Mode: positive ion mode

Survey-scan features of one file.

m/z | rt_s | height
616.573 | 984 | 9.2e1
605.580 | 984 | 8.5e1
631.595 | 984 | 7.3e1
589.536 | 984 | 7.0e1
612.551 | 984 | 6.9e1
780.686 | 984 | 1.2e1
662.655 | 984 | 9.3e1
579.553 | 984 | 8.1e1
522.504 | 984 | 8.0e1
520.476 | 984 | 5.3e1
567.569 | 985 | 7.8e1
560.510 | 985 | 7.2e1
535.491 | 985 | 5.5e1
544.487 | 985 | 5.2e1
186.986 | 985 | 2.7e1
147.936 | 985 | 2.3e1
609.607 | 986 | 7.9e1
645.610 | 986 | 6.1e1
265.972 | 986 | 4.9e1
512.504 | 986 | 5.6e1
676.663 | 987 | 8.3e1
551.523 | 987 | 6.8e1
628.572 | 987 | 6.7e1
720.701 | 987 | 5.3e1
619.587 | 987 | 8.6e1
546.508 | 987 | 6.1e1
509.474 | 987 | 3.6e1
103.957 | 987 | 2.7e1
144.984 | 988 | 9.3e1
548.518 | 988 | 8.7e1
574.525 | 988 | 7.2e1
704.691 | 988 | 5.9e1
600.541 | 988 | 5.4e1
535.500 | 988 | 5.3e1
710.653 | 988 | 3.4e1
170.100 | 988 | 2.7e1
593.576 | 988 | 9.1e1
603.562 | 988 | 7.5e1
639.617 | 988 | 5.2e1
756.712 | 988 | 2.9e1
